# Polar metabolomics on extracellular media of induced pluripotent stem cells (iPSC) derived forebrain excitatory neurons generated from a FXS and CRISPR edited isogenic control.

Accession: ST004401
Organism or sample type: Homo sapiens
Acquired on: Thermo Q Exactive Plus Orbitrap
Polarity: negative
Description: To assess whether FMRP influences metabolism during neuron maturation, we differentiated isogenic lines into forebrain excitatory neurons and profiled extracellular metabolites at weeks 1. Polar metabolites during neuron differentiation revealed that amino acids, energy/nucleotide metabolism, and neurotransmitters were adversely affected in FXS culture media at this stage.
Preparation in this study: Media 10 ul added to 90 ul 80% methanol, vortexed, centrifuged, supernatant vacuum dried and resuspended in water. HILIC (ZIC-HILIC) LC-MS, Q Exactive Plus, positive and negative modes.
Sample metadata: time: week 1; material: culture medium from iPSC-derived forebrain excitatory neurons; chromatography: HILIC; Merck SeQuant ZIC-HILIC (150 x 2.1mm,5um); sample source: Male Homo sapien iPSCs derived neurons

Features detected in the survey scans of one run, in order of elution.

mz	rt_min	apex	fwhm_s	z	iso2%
265.148	7.96	4.7e4	31	-	-
180.066	7.96	4.7e4	26	-	-
252.089	7.96	4.4e4	7	-	-
298.128	7.96	4.1e4	13	-	-
241.121	7.96	3.4e4	7	-	-
400.119	7.96	3.1e4	13	-	-
413.085	7.97	4.0e4	9	-	-
378.137	7.99	1.6e5	11	1	16
519.178	7.99	7.7e4	10	-	-
261.067	7.99	5.1e4	7	-	-
295.024	7.99	4.8e4	10	-	-
298.097	7.99	4.5e4	7	-	-
220.101	7.99	3.4e4	9	-	-
295.096	7.99	1.6e5	8	-	-
71.012	8.01	2.2e5	11	-	-
207.080	8.01	1.9e5	13	-	-
119.047	8.01	1.9e5	13	-	-
400.131	8.01	1.8e5	10	-	-
122.063	8.01	1.5e5	13	-	-
293.029	8.01	1.3e5	10	-	-
305.104	8.01	1.3e5	14	-	-
329.139	8.01	1.1e5	9	1	-
275.056	8.01	8.9e4	16	-	-
174.008	8.01	7.7e4	16	-	-
292.017	8.01	7.4e4	14	-	-
135.970	8.01	6.4e4	106	-	-
422.114	8.01	6.2e4	11	-	-
158.030	8.01	5.8e4	19	-	-
416.096	8.01	5.6e4	13	-	-
267.066	8.01	4.9e4	24	-	-
541.174	8.01	4.8e4	9	1	-
191.981	8.01	4.2e4	10	-	-
262.094	8.01	3.7e4	19	-	-
557.138	8.01	3.3e4	11	-	-
281.073	8.02	1.2e5	13	1	-
158.043	8.04	1.4e5	17	-	-
135.030	8.04	1.1e5	7	-	-
460.168	8.04	9.2e4	11	1	-
135.019	8.04	8.8e4	9	-	-
535.156	8.04	7.7e4	10	-	-
170.046	8.04	6.8e4	9	-	-
244.083	8.04	6.6e4	10	-	-
98.035	8.04	6.3e4	10	-	-
340.071	8.04	5.8e4	11	-	-
167.057	8.04	5.6e4	37	-	-
123.030	8.04	5.5e4	10	-	-
135.944	8.04	5.4e4	33	-	-
178.073	8.04	5.3e4	9	-	-
149.054	8.04	5.0e4	9	-	-
153.030	8.04	4.5e4	10	-	-
157.086	8.04	3.9e4	22	-	-
144.044	8.04	3.6e4	19	-	-
235.083	8.04	3.6e4	4	-	-
263.105	8.04	3.5e4	11	-	-
436.140	8.04	3.5e4	11	-	-
243.088	8.04	3.2e4	4	-	-
275.065	8.04	3.2e4	10	-	-
307.095	8.04	3.2e4	13	-	-
118.054	8.06	2.4e5	7	-	-
123.901	8.06	5.0e4	24	-	-
281.061	8.06	3.5e4	10	-	-
312.070	8.06	3.0e4	10	-	-
200.173	8.06	3.0e4	7	-	-
151.075	8.06	3.0e4	7	-	-
331.036	8.06	3.0e4	13	-	-
271.091	8.08	1.6e5	10	-	-
200.053	8.08	1.4e5	16	-	-
154.054	8.08	5.7e4	7	-	-
296.099	8.08	3.6e4	16	-	-
176.056	8.11	2.4e5	24	-	-
117.019	8.11	2.3e5	6	-	-
94.003	8.11	1.8e5	10	-	-
188.057	8.11	1.5e5	17	-	-
147.030	8.11	1.4e5	26	-	-
135.055	8.11	1.4e5	32	-	-
135.030	8.11	1.3e5	4	-	-
146.054	8.11	1.2e5	26	-	-
155.035	8.11	1.2e5	30	-	-
226.073	8.11	9.8e4	4	-	-
110.043	8.11	9.4e4	26	-	-
203.057	8.11	9.3e4	29	-	-
329.040	8.11	7.9e4	12	-	-
137.046	8.11	7.8e4	14	-	-
132.039	8.11	7.2e4	7	-	-
197.083	8.11	6.6e4	7	-	-
94.040	8.11	6.1e4	7	-	-
139.006	8.11	6.0e4	24	-	-
108.044	8.11	5.9e4	81	-	-
117.045	8.11	5.9e4	6	-	-
100.003	8.11	5.4e4	10	-	-
122.071	8.11	5.2e4	16	-	-
108.032	8.11	4.9e4	20	-	-
207.088	8.11	4.7e4	9	-	-
212.057	8.11	4.6e4	6	-	-
160.070	8.11	4.1e4	11	-	-
273.111	8.11	3.7e4	4	-	-
303.055	8.11	3.6e4	9	-	-
186.041	8.11	3.5e4	6	-	-
226.084	8.11	3.5e4	4	-	-
231.100	8.11	3.2e4	14	-	-
221.067	8.11	3.2e4	6	-	-
250.085	8.11	3.2e4	6	-	-
235.074	8.11	3.2e4	9	-	-
140.034	8.11	3.2e4	7	-	-
242.068	8.11	3.0e4	4	-	-
307.103	8.13	9.6e4	17	-	-
212.053	8.13	9.1e4	19	-	-
317.085	8.16	4.8e4	10	-	-
167.107	8.16	4.3e4	32	-	-
150.055	8.16	3.5e4	6	-	-
154.055	8.18	1.2e5	13	-	-
349.162	8.18	5.4e4	17	-	-
211.097	8.18	4.6e4	85	-	-
170.081	8.18	4.2e4	10	-	-
353.096	8.18	3.6e4	12	-	-
137.035	8.20	2.7e5	61	-	-
237.091	8.20	2.7e5	27	1	-
169.097	8.20	2.2e5	27	-	-
155.058	8.20	2.0e5	22	-	-
160.081	8.20	2.0e5	24	-	-
242.052	8.20	1.9e5	20	-	-
127.050	8.20	1.8e5	6	-	-
119.034	8.20	1.7e5	29	-	-
152.001	8.20	1.4e5	22	-	-
187.072	8.20	1.3e5	14	-	-
547.169	8.20	1.2e5	13	-	-
283.030	8.20	1.1e5	20	-	-
180.033	8.20	6.2e4	16	-	-
196.072	8.20	6.1e4	26	-	-
417.188	8.20	5.5e4	23	-	-
120.995	8.20	5.1e4	12	-	-
97.028	8.20	5.0e4	23	-	-
141.016	8.20	4.6e4	10	-	-
99.044	8.20	3.6e4	6	-	-
110.071	8.23	2.7e5	24	-	-
143.034	8.23	1.9e5	23	-	-
87.007	8.23	1.8e5	56	-	-
316.115	8.23	1.1e5	24	-	-
83.013	8.23	7.0e4	30	-	-
92.046	8.23	6.7e4	13	-	-
165.074	8.23	5.7e4	40	-	-
114.027	8.23	5.4e4	22	-	-
151.039	8.23	4.4e4	35	-	-
102.018	8.23	4.2e4	19	-	-
144.045	8.23	3.9e4	13	-	-
258.047	8.23	3.5e4	9	-	-
359.120	8.23	5.6e4	12	-	-
335.129	8.23	3.7e4	14	-	-
228.990	8.25	7.0e4	39	-	-
187.097	8.25	3.6e4	6	-	-
117.055	8.25	3.4e4	7	-	-
112.050	8.25	3.3e4	17	-	-
117.045	8.25	3.2e4	6	-	-
365.052	8.28	2.6e5	36	-	-
125.023	8.28	1.4e5	24	-	-
286.102	8.28	6.4e4	9	-	-
401.076	8.28	3.3e4	14	-	-
249.047	8.28	3.1e4	9	-	-
195.050	8.30	1.8e5	17	-	-
99.007	8.30	8.4e4	24	-	-
346.056	8.30	5.4e4	14	1	-
361.008	8.30	5.3e4	19	-	-
154.122	8.30	4.0e4	17	-	-
367.047	8.32	1.0e5	34	1	-
239.064	8.32	8.2e4	7	-	-
95.013	8.32	7.4e4	29	-	-
344.095	8.32	6.0e4	10	-	-
77.968	8.32	3.6e4	16	-	-
497.130	8.32	3.0e4	12	-	-
72.992	8.35	1.8e5	16	-	-
163.024	8.35	1.4e5	13	-	-
146.058	8.35	1.3e5	16	-	-
335.095	8.35	9.2e4	14	-	-
301.059	8.35	5.0e4	12	-	-
130.929	8.35	4.9e4	77	-	-
201.089	8.35	4.0e4	10	-	-
78.966	8.35	3.5e4	16	-	-
162.055	8.35	3.1e4	6	-	-
356.051	8.35	7.2e4	15	-	-
381.085	8.37	2.5e5	9	1	3
103.002	8.37	2.3e5	14	-	-
230.039	8.37	1.9e5	15	-	-
129.038	8.37	1.2e5	25	-	-
157.013	8.37	1.2e5	13	-	-
292.059	8.37	1.1e5	10	1	-
101.071	8.37	9.7e4	16	-	-
481.165	8.37	8.9e4	10	1	-
380.088	8.37	6.7e4	9	-	-
115.002	8.37	6.3e4	23	-	-
94.003	8.37	6.1e4	6	-	-
133.013	8.37	5.3e4	14	-	-
212.057	8.37	5.3e4	6	-	-
168.014	8.37	5.0e4	10	-	-
219.088	8.37	4.9e4	7	-	-
475.148	8.37	4.4e4	10	-	-
356.150	8.37	4.3e4	14	1	-
137.046	8.37	4.2e4	6	-	-
79.029	8.37	4.1e4	6	-	-
189.041	8.37	3.7e4	10	-	-
185.154	8.37	3.6e4	13	-	-
227.065	8.37	3.5e4	9	-	-
150.055	8.37	3.5e4	7	-	-
152.071	8.37	3.0e4	22	-	-
468.170	8.38	5.1e4	13	1	13
361.087	8.40	1.2e5	10	1	-
459.170	8.40	8.2e4	10	-	-
370.087	8.40	4.7e4	16	1	-
329.078	8.40	4.7e4	14	-	-
311.110	8.40	4.1e4	10	-	-
200.173	8.40	2.9e4	6	-	-
358.047	8.40	3.0e4	17	-	-
193.028	8.42	6.0e4	7	-	-
297.009	8.42	4.3e4	12	-	-
278.013	8.42	4.1e4	14	-	-
123.901	8.42	4.0e4	9	-	-
490.166	8.42	3.9e4	14	-	-
126.002	8.42	3.9e4	12	-	-
434.140	8.42	6.8e4	11	1	-
103.039	8.44	4.7e4	35	-	-
313.102	8.44	4.2e4	7	-	-
299.097	8.45	2.2e5	12	-	-
227.992	8.47	2.2e5	62	-	-
466.124	8.47	9.2e4	12	1	-
222.098	8.47	7.3e4	14	-	-
84.044	8.47	5.7e4	25	-	-
201.019	8.47	5.4e4	19	-	-
185.046	8.47	5.2e4	9	-	-
319.027	8.47	4.8e4	17	-	-
122.071	8.47	4.4e4	13	-	-
113.034	8.49	2.4e5	22	-	-
220.084	8.49	5.1e4	22	-	-
529.159	8.49	4.2e4	14	1	-
180.066	8.49	3.8e4	26	-	-
216.023	8.49	3.4e4	6	-	-
535.152	8.50	6.3e4	10	1	-
308.098	8.52	1.3e5	16	-	-
207.036	8.52	6.3e4	20	-	-
165.074	8.52	4.7e4	30	-	-
151.075	8.52	3.6e4	13	-	-
285.082	8.52	3.2e4	9	-	-
114.018	8.54	1.7e5	26	-	-
196.062	8.54	1.3e5	39	-	-
162.078	8.54	1.0e5	39	-	-
158.035	8.54	1.0e5	22	-	-
203.093	8.54	9.9e4	29	-	-
240.089	8.54	8.5e4	4	-	-
172.051	8.54	7.4e4	26	-	-
223.073	8.54	6.4e4	5	-	-
215.093	8.54	6.1e4	39	-	-
115.029	8.54	5.7e4	25	-	-
227.104	8.54	5.0e4	5	-	-
608.205	8.54	4.9e4	12	1	-
222.078	8.54	4.9e4	10	-	-
126.018	8.54	4.4e4	42	-	-
153.028	8.54	4.1e4	7	-	-
227.068	8.54	3.8e4	22	-	-
296.127	8.54	3.7e4	9	-	-
240.100	8.54	3.4e4	9	-	-
203.067	8.54	3.2e4	12	-	-
273.111	8.54	3.2e4	7	-	-
252.089	8.54	3.2e4	9	-	-
150.055	8.54	3.1e4	9	-	-
108.055	8.56	1.5e5	76	-	-
117.020	8.56	1.4e5	10	-	-
135.030	8.56	1.2e5	32	-	-
199.062	8.56	1.2e5	17	-	-
119.060	8.56	1.2e5	29	-	-
147.030	8.56	1.0e5	16	-	-
159.030	8.56	1.0e5	25	-	-
205.073	8.56	1.0e5	20	-	-
132.019	8.56	9.4e4	20	-	-
193.072	8.56	8.2e4	40	-	-
135.019	8.56	7.4e4	27	-	-
148.062	8.56	6.9e4	40	-	-
170.046	8.56	6.2e4	39	-	-
79.029	8.56	6.0e4	13	-	-
180.077	8.56	5.7e4	23	-	-
94.040	8.56	5.7e4	13	-	-
115.014	8.56	5.5e4	13	-	-
207.088	8.56	5.2e4	14	-	-
144.019	8.56	4.8e4	22	-	-
221.068	8.56	4.3e4	4	-	-
293.099	8.56	4.1e4	13	-	-
160.070	8.56	3.9e4	23	-	-
187.081	8.56	3.9e4	10	-	-
186.067	8.56	3.8e4	7	-	-
178.073	8.56	3.8e4	12	-	-
239.068	8.56	3.5e4	25	-	-
90.932	8.56	3.4e4	19	-	-
280.095	8.56	3.3e4	9	-	-
155.045	8.56	3.3e4	7	-	-
96.044	8.56	3.0e4	10	-	-
377.086	8.59	1.2e5	14	1	36
229.988	8.59	9.1e4	39	-	-
363.091	8.59	5.9e4	12	1	-
212.067	8.59	4.6e4	20	-	-
460.168	8.59	5.8e4	12	1	-
265.084	8.61	5.0e4	15	-	-
210.019	8.61	3.9e4	9	-	-
343.114	8.61	2.9e4	13	-	-
117.020	8.64	1.5e5	6	-	-
94.003	8.64	9.4e4	19	-	-
216.036	8.64	6.7e4	13	-	-
98.035	8.64	6.6e4	13	-	-
149.035	8.64	5.8e4	27	-	-
119.034	8.64	5.7e4	12	-	-
149.054	8.64	5.3e4	14	-	-
123.030	8.64	5.0e4	16	-	-
109.003	8.64	4.4e4	9	-	-
295.102	8.64	4.3e4	12	-	-
168.077	8.64	3.7e4	16	-	-
156.942	8.64	3.6e4	10	-	-
141.030	8.64	3.6e4	16	-	-
149.046	8.66	2.3e5	22	-	-
146.054	8.66	1.1e5	23	-	-
258.071	8.66	8.2e4	10	-	-
154.056	8.66	7.1e4	7	-	-
110.043	8.66	7.0e4	46	-	-
140.045	8.66	6.6e4	32	-	-
76.003	8.66	6.5e4	14	-	-
190.061	8.66	6.1e4	16	-	-
188.093	8.66	5.8e4	33	-	-
212.057	8.66	5.7e4	19	-	-
197.083	8.66	5.7e4	19	-	-
137.046	8.66	5.3e4	17	-	-
218.104	8.66	5.3e4	49	-	-
162.959	8.66	4.8e4	10	-	-
189.041	8.66	4.8e4	9	-	-
77.968	8.66	4.2e4	81	-	-
123.038	8.66	3.4e4	7	-	-
284.099	8.68	8.2e4	14	-	-
84.019	8.68	5.3e4	13	-	-
115.050	8.68	3.7e4	25	-	-
192.077	8.68	3.1e4	9	-	-
123.901	8.68	3.1e4	14	-	-
245.075	8.71	8.0e4	26	-	-
182.046	8.71	7.4e4	40	-	-
154.055	8.71	6.3e4	17	-	-
345.142	8.71	6.1e4	10	1	9
149.082	8.71	3.7e4	12	-	-
170.072	8.71	3.4e4	9	-	-
272.087	8.73	9.7e4	20	-	-
158.054	8.73	6.7e4	16	-	-
203.057	8.73	6.3e4	39	-	-
126.030	8.73	4.8e4	6	-	-
182.056	8.73	4.7e4	32	-	-
119.035	8.73	4.6e4	6	-	-
238.084	8.73	4.4e4	5	-	-
231.088	8.73	4.2e4	4	-	-
102.018	8.73	3.9e4	61	-	-
135.038	8.73	3.7e4	9	-	-
196.072	8.73	3.5e4	13	-	-
162.055	8.73	3.5e4	7	-	-
197.057	8.73	3.5e4	9	-	-
205.092	8.73	3.3e4	9	-	-
129.018	8.73	3.2e4	14	-	-
447.155	8.76	9.9e4	14	-	-
275.024	8.76	4.6e4	15	-	-
239.040	8.78	2.6e5	28	-	-
144.027	8.78	1.5e5	20	-	-
108.041	8.78	1.1e5	14	-	-
253.042	8.78	1.0e5	12	-	-
104.030	8.78	8.1e4	10	-	-
104.037	8.78	7.3e4	9	-	-
167.107	8.78	4.0e4	51	-	-
374.050	8.78	3.7e4	13	-	-
316.022	8.78	3.1e4	16	-	-
293.079	8.78	3.1e4	16	-	-
269.007	8.81	5.2e4	17	-	-
336.090	8.81	4.9e4	9	-	-
303.069	8.81	4.1e4	19	-	-
104.000	8.81	3.5e4	13	-	-
104.067	8.81	3.0e4	6	-	-
150.058	8.81	3.0e4	6	-	-
358.072	8.81	3.6e4	13	1	12
72.008	8.83	2.4e5	17	-	-
278.001	8.83	1.7e5	19	-	-
217.063	8.83	1.3e5	10	-	-
315.025	8.83	1.2e5	16	-	-
105.031	8.83	5.0e4	12	-	-
216.067	8.83	3.5e4	9	-	-
358.085	8.83	4.5e4	10	-	-
88.039	8.85	2.6e5	33	-	-
159.992	8.85	1.0e5	22	-	-
247.025	8.85	8.4e4	12	-	-
106.068	8.85	8.1e4	10	-	-
154.055	8.85	7.5e4	6	-	-
253.029	8.85	6.1e4	16	-	-
317.020	8.85	4.3e4	16	-	-
315.123	8.85	4.0e4	17	-	-
115.002	8.85	4.0e4	33	-	-
158.126	8.85	3.6e4	23	-	-
380.067	8.85	3.5e4	10	-	-
285.986	8.85	3.2e4	17	-	-
112.050	8.85	3.1e4	16	-	-
103.039	8.85	3.0e4	10	-	-
144.014	8.88	9.6e4	25	-	-
215.068	8.88	3.0e4	7	-	-
356.099	8.90	1.0e5	13	1	-
146.965	8.90	5.9e4	42	-	-
